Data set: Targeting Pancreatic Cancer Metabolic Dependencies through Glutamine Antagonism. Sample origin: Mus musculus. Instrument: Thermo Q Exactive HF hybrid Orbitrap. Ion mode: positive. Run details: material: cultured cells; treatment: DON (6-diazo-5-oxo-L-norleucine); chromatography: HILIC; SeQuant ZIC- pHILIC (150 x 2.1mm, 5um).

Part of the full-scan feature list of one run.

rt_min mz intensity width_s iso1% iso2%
10.72 347.9526 3.1e4 5 - -
10.74 336.0521 1.5e5 13 - -
10.74 717.0581 1.5e5 11 - -
10.74 391.0518 1.2e5 11 - -
10.74 388.0791 3.4e4 5 - -
10.76 444.0550 2.2e5 9 - -
10.76 448.0487 1.6e5 9 - -
10.76 177.0433 1.6e5 11 - -
10.76 393.0485 1.1e5 11 - -
10.76 497.0579 1.0e5 8 - -
10.76 499.0553 1.0e5 9 - -
10.76 97.0287 9.3e4 21 - -
10.76 389.0544 6.9e4 8 - -
10.76 450.0455 6.5e4 7 - -
10.76 122.0812 5.4e4 12 - -
10.76 181.0374 5.2e4 9 - -
10.76 378.0540 3.8e4 8 - -
10.76 122.0111 3.5e4 8 - -
10.78 78.0919 2.2e5 9 - -
10.78 518.0373 1.0e5 10 - -
10.78 501.0525 9.7e4 8 - -
10.78 113.1074 9.4e4 22 - -
10.78 395.0462 5.9e4 9 - -
10.78 721.0529 4.4e4 7 - -
10.81 439.0636 2.0e5 9 - -
10.81 330.1387 1.6e5 7 - -
10.81 78.1130 9.8e4 21 - -
10.81 719.0560 8.5e4 11 - -
10.81 488.2628 5.8e4 7 - -
10.81 158.1538 4.9e4 7 - -
10.83 71.0735 2.1e5 13 - -
10.83 240.0993 2.0e5 8 - -
10.83 258.4037 1.8e5 11 - -
10.83 137.0456 1.4e5 10 - -
10.83 122.0287 1.3e5 19 - -
10.83 78.0889 9.9e4 23 - -
10.83 71.0728 9.9e4 13 - -
10.86 446.1578 2.0e5 11 - -
10.86 78.0705 1.7e5 16 - -
10.86 305.0835 1.7e5 7 - -
10.86 122.0261 1.6e5 7 - -
10.86 78.0967 1.5e5 17 - -
10.86 78.1099 1.3e5 12 - -
10.86 276.1907 1.2e5 19 - -
10.86 93.8158 1.2e5 17 - -
10.86 78.0840 1.1e5 21 - -
10.86 122.0487 1.1e5 23 - -
10.86 815.6317 9.9e4 30 - -
10.86 78.0859 7.7e4 20 - -
10.86 104.1266 5.4e4 8 - -
10.89 523.1970 2.1e5 7 - -
10.89 121.9952 1.9e5 13 - -
10.89 166.0622 1.9e5 16 - -
10.89 405.2078 1.9e5 17 - -
10.89 258.2620 1.7e5 13 - -
10.89 78.0667 1.6e5 9 - -
10.89 344.0727 1.5e5 15 - -
10.89 78.1008 1.4e5 18 - -
10.89 121.9935 1.2e5 19 - -
10.89 78.0951 1.2e5 21 - -
10.89 93.8133 1.0e5 10 - -
10.89 78.1079 8.9e4 21 - -
10.89 87.3249 8.2e4 16 - -
10.89 78.0575 8.0e4 20 - -
10.89 78.0764 7.6e4 22 - -
10.89 78.0527 7.3e4 19 - -
10.89 78.0470 6.9e4 16 - -
10.89 78.1264 6.5e4 19 - -
10.89 78.0731 5.7e4 20 - -
10.89 104.9296 5.4e4 22 - -
10.92 78.1140 2.2e5 7 - -
10.92 122.0304 2.1e5 21 - -
10.92 122.0140 1.8e5 12 - -
10.92 78.0895 1.8e5 13 - -
10.92 78.0976 1.6e5 19 - -
10.92 748.2790 1.4e5 9 - -
10.92 78.1089 1.3e5 18 - -
10.92 78.0772 1.2e5 15 - -
10.92 122.0534 1.1e5 14 - -
10.92 122.0031 1.0e5 23 - -
10.92 487.9058 9.9e4 23 - -
10.92 132.0430 9.4e4 12 - -
10.92 216.9231 9.2e4 21 - -
10.92 78.0744 8.4e4 19 - -
10.92 78.1374 8.1e4 17 - -
10.92 104.6353 6.4e4 20 - -
10.92 216.9256 6.1e4 15 - -
10.95 491.1781 2.5e5 11 - -
10.95 78.1005 2.3e5 12 - -
10.95 78.0777 2.1e5 12 - -
10.95 78.0998 2.1e5 15 - -
10.95 122.0443 2.0e5 10 - -
10.95 78.1054 1.8e5 8 - -
10.95 78.0942 1.7e5 9 - -
10.95 122.0229 1.7e5 13 - -
10.95 121.9921 1.7e5 12 - -
10.95 131.9676 1.6e5 18 - -
10.95 122.0122 1.6e5 17 - -
10.95 122.0155 1.5e5 17 - -
10.95 121.9901 1.5e5 17 - -
10.95 78.0927 1.5e5 24 - -
10.95 78.1113 1.5e5 9 - -
10.95 78.0831 1.4e5 17 - -
10.95 171.1491 1.4e5 302 - -
10.95 122.0334 1.3e5 18 - -
10.95 122.0270 1.3e5 22 - -
10.95 345.0769 1.3e5 15 - -
10.95 488.2583 1.3e5 10 - -
10.95 78.0790 1.2e5 19 - -
10.95 78.0463 8.4e4 15 - -
10.95 125.7476 7.0e4 15 - -
10.95 78.1165 6.6e4 26 - -
10.98 132.0563 2.3e5 13 - -
10.98 132.0369 1.4e5 10 - -
10.98 167.0921 1.1e5 17 - -
10.98 132.1098 1.0e5 10 - -
10.98 122.0462 8.4e4 16 - -
11.00 72.0561 2.3e5 12 - -
11.00 87.0794 2.2e5 15 - -
11.00 78.1150 2.0e5 15 - -
11.00 78.0693 2.0e5 9 - -
11.00 121.9743 1.7e5 15 - -
11.00 78.0979 1.5e5 19 - -
11.00 87.0558 1.0e5 12 - -
11.00 78.1071 9.9e4 19 - -
11.00 78.1378 7.9e4 14 - -
11.00 228.1952 5.8e4 48 - -
11.03 132.5419 2.4e5 11 - -
11.03 78.1147 2.0e5 7 - -
11.03 100.0559 1.4e5 18 - -
11.03 115.0502 1.3e5 12 - -
11.03 122.0234 1.3e5 19 - -
11.03 78.1059 9.3e4 19 - -
11.03 78.0581 9.2e4 17 - -
11.03 157.0738 8.5e4 23 - -
11.03 367.1632 6.5e4 10 - -
11.05 93.0451 1.5e5 17 - -
11.05 78.0983 1.3e5 14 - -
11.05 748.6145 1.1e5 32 - -
11.05 93.8162 6.9e4 9 - -
11.05 420.3305 5.1e4 13 - -
11.07 132.1846 1.9e5 9 - -
11.07 102.0715 1.2e5 23 - -
11.07 122.0348 8.7e4 13 - -
11.07 392.0326 7.4e4 11 - -
11.07 88.0604 7.0e4 10 - -
11.07 120.0949 4.1e4 11 - -
11.07 96.0641 4.0e4 39 - -
11.09 136.0617 2.1e5 17 - -
11.09 117.0759 1.9e5 20 - -
11.09 78.0958 1.4e5 21 - -
11.09 131.6145 1.3e5 15 - -
11.09 426.0460 1.0e5 10 - -
11.09 376.1743 1.0e5 20 - -
11.09 98.9844 9.7e4 12 - -
11.09 210.0547 8.8e4 9 - -
11.09 686.0962 5.5e4 11 - -
11.11 178.0585 2.3e5 13 - -
11.11 122.0386 2.1e5 10 - -
11.11 559.1557 1.6e5 14 15 -
11.11 311.1225 9.0e4 11 - -
11.11 340.1524 8.6e4 11 - -
11.11 156.0411 5.5e4 9 - -
11.13 123.0554 2.1e5 29 - -
11.13 78.0677 2.0e5 6 - -
11.13 164.0292 1.8e5 24 - -
11.13 370.0507 1.8e5 11 - -
11.13 212.0386 1.3e5 30 - -
11.13 117.0821 1.2e5 18 - -
11.13 165.0494 1.1e5 17 - -
11.13 233.0625 1.0e5 11 - -
11.13 206.0478 8.8e4 9 - -
11.13 768.1191 8.5e4 15 - -
11.13 90.0399 7.3e4 11 - -
11.13 111.0555 5.1e4 32 - -
11.15 78.0814 1.6e5 5 - -
11.15 122.0418 1.5e5 7 - -
11.15 111.0748 1.4e5 18 - -
11.15 212.1506 1.1e5 25 - -
11.15 383.2163 8.9e4 42 - -
11.15 243.0427 6.1e4 7 - -
11.17 170.0576 1.2e5 11 - -
11.17 91.0527 6.1e4 12 - -
11.17 131.0816 4.7e4 11 - -
11.17 160.1807 4.3e4 5 - -
11.17 782.5651 4.0e4 18 - -
11.17 117.1024 3.3e4 18 - -
11.19 230.0953 7.1e4 13 - -
11.19 733.5547 4.9e4 18 - -
11.19 820.6403 3.0e4 22 - -
11.22 132.1062 2.4e5 17 - -
11.22 168.0689 1.2e5 16 - -
11.22 90.0403 4.3e4 7 - -
11.24 170.0577 9.3e4 10 - -
11.24 165.1265 6.3e4 18 - -
11.24 236.0722 5.2e4 13 - -
11.24 158.1541 4.9e4 10 - -
11.24 165.0503 4.7e4 18 - -
11.24 127.0502 3.6e4 40 - -
11.24 193.1332 2.9e4 9 - -
